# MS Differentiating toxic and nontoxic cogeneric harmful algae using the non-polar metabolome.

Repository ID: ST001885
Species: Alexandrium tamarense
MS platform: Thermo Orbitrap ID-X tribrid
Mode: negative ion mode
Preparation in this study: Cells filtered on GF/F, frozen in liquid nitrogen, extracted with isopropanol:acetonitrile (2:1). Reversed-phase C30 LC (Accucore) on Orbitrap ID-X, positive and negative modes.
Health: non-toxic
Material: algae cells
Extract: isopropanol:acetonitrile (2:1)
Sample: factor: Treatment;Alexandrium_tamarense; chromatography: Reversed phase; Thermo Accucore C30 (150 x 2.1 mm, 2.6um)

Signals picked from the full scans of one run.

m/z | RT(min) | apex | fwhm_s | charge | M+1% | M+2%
1005.635 | 5.13 | 1.9e5 | 4 | 1 | 61 | -
451.002 | 5.13 | 8.6e4 | 29 | - | - | -
254.987 | 5.13 | 7.8e4 | 32 | - | - | -
259.002 | 5.14 | 1.8e5 | 31 | - | - | -
373.010 | 5.14 | 1.6e5 | 31 | - | - | -
387.026 | 5.14 | 1.1e5 | 42 | - | - | -
276.992 | 5.14 | 1.1e5 | 34 | - | - | -
305.023 | 5.14 | 9.2e4 | 24 | - | - | -
597.017 | 5.14 | 8.6e4 | 33 | - | - | -
844.608 | 5.15 | 2.3e5 | 6 | 1 | 68 | -
405.017 | 5.16 | 1.4e5 | 33 | - | - | -
300.992 | 5.16 | 8.7e4 | 48 | - | - | -
244.986 | 5.16 | 8.6e4 | 28 | - | - | -
283.001 | 5.16 | 7.6e4 | 44 | - | - | -
241.011 | 5.17 | 1.1e5 | 33 | - | - | -
1002.681 | 5.17 | 1.1e5 | 5 | 1 | 59 | -
419.032 | 5.17 | 1.0e5 | 26 | - | - | -
351.008 | 5.17 | 8.0e4 | 8 | - | - | -
245.003 | 5.17 | 7.8e4 | 13 | - | - | -
1080.697 | 5.18 | 3.7e5 | 4 | 1 | 65 | 23
805.668 | 5.18 | 1.6e5 | 6 | 1 | 58 | -
1148.685 | 5.18 | 1.2e5 | 4 | 1 | 81 | -
691.563 | 5.19 | 3.9e5 | 5 | 1 | 43 | -
273.017 | 5.19 | 1.1e5 | 30 | - | - | -
519.027 | 5.19 | 1.1e5 | 29 | - | - | -
565.047 | 5.19 | 8.2e4 | 33 | - | - | -
551.033 | 5.19 | 7.8e4 | 11 | - | - | -
652.513 | 5.20 | 2.1e5 | 4 | 1 | 37 | -
853.554 | 5.20 | 1.7e5 | 5 | 1 | 44 | 25
455.014 | 5.20 | 1.3e5 | 48 | - | - | -
698.503 | 5.20 | 8.4e4 | 3 | - | - | -
368.999 | 5.20 | 8.1e4 | 15 | - | - | -
721.468 | 5.20 | 7.9e4 | 4 | - | - | -
383.014 | 5.20 | 7.7e4 | 8 | - | - | -
653.480 | 5.21 | 1.5e5 | 4 | 1 | 39 | -
1249.652 | 5.21 | 8.7e4 | 5 | 1 | 94 | -
369.035 | 5.21 | 7.6e4 | 30 | - | - | -
613.331 | 5.22 | 1.8e5 | 5 | 2 | 75 | -
753.555 | 5.22 | 1.2e5 | 4 | 1 | 63 | -
511.485 | 5.22 | 1.1e5 | 4 | - | - | -
831.572 | 5.22 | 1.1e5 | 3 | 1 | 52 | -
1436.165 | 5.22 | 9.6e4 | 2 | 1 | 87 | -
649.513 | 5.23 | 4.4e5 | 4 | 1 | 44 | -
695.503 | 5.23 | 2.8e5 | 4 | 1 | 61 | -
642.531 | 5.23 | 1.7e5 | 3 | 1 | 35 | -
749.534 | 5.24 | 1.4e5 | 5 | 1 | 53 | -
731.594 | 5.24 | 1.3e5 | 3 | 1 | 53 | -
1086.648 | 5.24 | 1.1e5 | 3 | 1 | 60 | -
620.526 | 5.24 | 8.9e4 | 3 | - | - | -
1018.660 | 5.25 | 4.2e5 | 3 | 1 | 74 | 26
635.489 | 5.25 | 4.0e5 | 2 | - | - | -
1115.609 | 5.25 | 3.2e5 | 4 | 1 | 106 | -
571.497 | 5.25 | 2.3e5 | 3 | 1 | 43 | 27
1279.973 | 5.25 | 2.0e5 | 3 | 1 | 62 | -
1035.643 | 5.25 | 1.6e5 | 3 | 1 | 73 | -
638.536 | 5.25 | 1.6e5 | 5 | 1 | 37 | -
1252.977 | 5.25 | 1.3e5 | 2 | - | - | -
844.571 | 5.25 | 1.2e5 | 5 | 1 | 54 | -
411.384 | 5.25 | 1.0e5 | 3 | - | - | -
1490.057 | 5.25 | 3.2e5 | 2 | 1 | 116 | 64
983.539 | 5.25 | 2.2e5 | 3 | - | - | -
1626.109 | 5.26 | 3.5e5 | 3 | 1 | 97 | 77
1975.182 | 5.26 | 1.9e5 | 2 | 1 | 99 | 108
746.487 | 5.26 | 1.8e5 | 4 | - | - | -
1542.023 | 5.26 | 1.7e5 | 3 | 1 | 101 | -
1089.504 | 5.26 | 1.7e5 | 4 | 1 | 52 | -
749.467 | 5.26 | 1.0e5 | 3 | - | - | -
986.558 | 5.26 | 9.8e4 | 2 | - | - | -
401.005 | 5.26 | 8.2e4 | 12 | - | - | -
1859.205 | 5.27 | 2.6e5 | 4 | 1 | 127 | 86
826.569 | 5.27 | 1.7e5 | 5 | - | - | -
1684.081 | 5.27 | 1.4e5 | 3 | 1 | 124 | 100
792.567 | 5.27 | 1.0e5 | 6 | - | - | -
726.499 | 5.27 | 1.0e5 | 4 | - | - | -
727.494 | 5.27 | 9.3e4 | 6 | - | - | -
1366.980 | 5.27 | 8.4e4 | 6 | - | - | -
1932.051 | 5.28 | 1.5e5 | 6 | - | - | -
170.833 | 5.28 | 1.1e5 | 2 | - | - | -
168.836 | 5.28 | 8.7e4 | 5 | - | - | -
1836.063 | 5.29 | 4.2e5 | 5 | 1 | 117 | -
1050.546 | 5.29 | 2.0e5 | 5 | - | - | -
1930.049 | 5.29 | 1.1e5 | 6 | - | - | -
1085.529 | 5.29 | 1.1e5 | 7 | - | - | -
764.582 | 5.30 | 1.3e5 | 3 | - | - | -
1036.531 | 5.30 | 1.0e5 | 6 | - | - | -
791.564 | 5.31 | 3.5e5 | 7 | - | - | -
173.435 | 5.31 | 3.0e5 | 5 | - | - | -
1008.535 | 5.31 | 2.5e5 | 6 | 1 | 55 | -
212.911 | 5.31 | 1.4e5 | 6 | - | - | -
1700.098 | 5.31 | 1.3e5 | 4 | 1 | 73 | -
938.502 | 5.31 | 1.1e5 | 4 | 1 | 64 | -
1027.494 | 5.32 | 2.7e5 | 4 | - | - | -
907.507 | 5.32 | 1.5e5 | 2 | - | - | -
1041.510 | 5.32 | 1.3e5 | 9 | 1 | 101 | -
962.979 | 5.32 | 1.1e5 | 5 | - | - | -
937.556 | 5.32 | 9.4e4 | 5 | - | - | -
1053.523 | 5.32 | 8.9e4 | 6 | - | - | -
1024.518 | 5.33 | 3.4e5 | 7 | 1 | 53 | -
1931.052 | 5.33 | 1.8e5 | 6 | - | - | -
997.519 | 5.33 | 1.5e5 | 8 | 1 | 96 | -
945.203 | 5.33 | 1.4e5 | 4 | - | - | -
1053.456 | 5.33 | 1.4e5 | 4 | 1 | 89 | -
200.859 | 5.33 | 1.2e5 | 5 | - | - | -
1051.550 | 5.33 | 1.2e5 | 4 | - | - | -
961.962 | 5.33 | 1.2e5 | 4 | - | - | -
1065.512 | 5.34 | 2.4e5 | 5 | 1 | 58 | -
1699.094 | 5.34 | 9.4e4 | 6 | - | - | -
1851.070 | 5.34 | 7.8e4 | 6 | - | - | -
241.011 | 5.34 | 7.7e4 | 7 | - | - | -
1028.497 | 5.35 | 1.5e5 | 7 | - | - | -
947.505 | 5.35 | 1.3e5 | 6 | - | - | -
1634.161 | 5.35 | 1.1e5 | 2 | - | - | -
1103.520 | 5.35 | 9.8e4 | 4 | - | - | -
1933.054 | 5.36 | 1.4e5 | 6 | - | - | -
1794.101 | 5.36 | 1.2e5 | 3 | - | - | -
276.992 | 5.36 | 8.0e4 | 6 | - | - | -
1895.082 | 5.36 | 9.1e4 | 2 | - | - | -
884.564 | 5.37 | 3.6e5 | 4 | 1 | 56 | -
1517.058 | 5.37 | 2.0e5 | 3 | 1 | 109 | 58
994.633 | 5.37 | 1.6e5 | 4 | 1 | 70 | -
722.503 | 5.37 | 1.4e5 | 4 | - | - | -
1403.848 | 5.37 | 1.4e5 | 4 | - | - | -
1303.816 | 5.37 | 1.4e5 | 2 | 1 | 59 | -
1592.041 | 5.37 | 1.3e5 | 3 | 1 | 100 | -
1089.504 | 5.37 | 1.2e5 | 2 | - | - | -
1696.086 | 5.37 | 9.7e4 | 3 | 1 | 154 | -
570.510 | 5.38 | 1.8e5 | 3 | 1 | 44 | -
987.561 | 5.38 | 1.6e5 | 4 | - | - | -
598.497 | 5.38 | 1.3e5 | 3 | - | - | -
799.506 | 5.38 | 1.0e5 | 6 | - | - | -
905.653 | 5.38 | 8.1e4 | 5 | - | - | -
900.658 | 5.39 | 4.3e5 | 4 | 1 | 50 | -
1039.514 | 5.39 | 2.9e5 | 3 | - | - | -
1741.104 | 5.39 | 2.2e5 | 4 | 1 | 119 | 106
800.626 | 5.39 | 1.6e5 | 6 | 1 | 53 | -
1327.016 | 5.39 | 1.5e5 | 3 | - | - | -
986.558 | 5.39 | 1.3e5 | 3 | - | - | -
1833.050 | 5.39 | 1.2e5 | 4 | 1 | 95 | -
844.492 | 5.39 | 1.2e5 | 6 | - | - | -
1534.055 | 5.39 | 1.1e5 | 3 | 1 | 97 | -
967.508 | 5.39 | 1.1e5 | 7 | 1 | 73 | -
1326.012 | 5.39 | 1.1e5 | 2 | - | - | -
172.830 | 5.39 | 9.7e4 | 9 | - | - | -
675.476 | 5.40 | 4.8e5 | 6 | 1 | 57 | 34
626.536 | 5.40 | 4.4e5 | 4 | 1 | 40 | -
929.493 | 5.40 | 3.4e5 | 4 | 1 | 57 | 18
924.518 | 5.40 | 1.9e5 | 2 | - | - | -
703.493 | 5.40 | 9.3e4 | 7 | - | - | -
1354.006 | 5.41 | 1.9e5 | 7 | 1 | 93 | 46
1625.050 | 5.41 | 9.2e4 | 6 | - | - | -
746.502 | 5.41 | 8.8e4 | 7 | - | - | -
776.514 | 5.41 | 8.0e4 | 6 | - | - | -
156.981 | 5.41 | 7.9e4 | 14 | - | - | -
775.513 | 5.41 | 7.9e4 | 4 | - | - | -
798.503 | 5.42 | 3.1e5 | 9 | - | - | -
173.436 | 5.42 | 2.2e5 | 12 | - | - | -
796.503 | 5.42 | 2.0e5 | 7 | - | - | -
1086.503 | 5.42 | 1.8e5 | 6 | - | - | -
923.517 | 5.42 | 1.6e5 | 4 | - | - | -
843.490 | 5.42 | 1.6e5 | 8 | - | - | -
1608.034 | 5.42 | 9.7e4 | 6 | - | - | -
1066.541 | 5.42 | 9.4e4 | 4 | - | - | -
960.988 | 5.42 | 9.0e4 | 4 | - | - | -
978.170 | 5.42 | 8.7e4 | 4 | - | - | -
720.486 | 5.42 | 8.5e4 | 6 | - | - | -
168.836 | 5.42 | 8.0e4 | 6 | - | - | -
1085.623 | 5.42 | 8.0e4 | 7 | - | - | -
986.513 | 5.43 | 2.8e5 | 4 | 1 | 79 | 21
159.975 | 5.43 | 2.3e5 | 12 | - | - | -
1609.040 | 5.43 | 1.6e5 | 3 | - | - | -
1870.058 | 5.43 | 1.3e5 | 4 | 1 | 55 | -
917.485 | 5.43 | 1.3e5 | 4 | 1 | 78 | -
925.504 | 5.43 | 1.2e5 | 5 | - | - | -
1052.529 | 5.43 | 8.4e4 | 7 | - | - | -
1848.043 | 5.44 | 2.8e5 | 4 | 1 | 144 | -
1908.066 | 5.44 | 2.4e5 | 5 | 1 | 130 | -
702.495 | 5.44 | 2.0e5 | 6 | - | - | -
1040.513 | 5.44 | 1.8e5 | 6 | - | - | -
170.833 | 5.44 | 1.3e5 | 6 | - | - | -
923.505 | 5.44 | 1.1e5 | 7 | - | - | -
691.500 | 5.44 | 8.5e4 | 4 | - | - | -
1840.064 | 5.44 | 7.6e4 | 4 | - | - | -
791.545 | 5.45 | 3.4e5 | 5 | 1 | 55 | 33
999.534 | 5.45 | 2.4e5 | 4 | 1 | 48 | -
924.505 | 5.45 | 1.4e5 | 6 | 1 | 72 | -
1275.888 | 5.45 | 9.0e4 | 6 | 1 | 93 | -
1917.034 | 5.45 | 8.5e4 | 4 | 1 | 145 | -
897.662 | 5.45 | 8.1e4 | 6 | - | - | -
327.233 | 5.45 | 7.6e4 | 13 | - | - | -
1892.070 | 5.46 | 2.6e5 | 4 | - | - | -
957.516 | 5.46 | 1.3e5 | 3 | - | - | -
1013.514 | 5.46 | 1.2e5 | 6 | 1 | 97 | -
719.483 | 5.46 | 1.1e5 | 7 | - | - | -
294.179 | 5.46 | 7.9e4 | 10 | - | - | -
777.510 | 5.46 | 7.7e4 | 5 | - | - | -
869.561 | 5.47 | 4.5e5 | 6 | 1 | 45 | -
825.498 | 5.47 | 3.5e5 | 5 | - | - | -
691.599 | 5.47 | 2.6e5 | 4 | 1 | 45 | -
711.520 | 5.47 | 2.2e5 | 5 | 1 | 54 | -
1059.494 | 5.47 | 2.2e5 | 6 | 1 | 89 | -
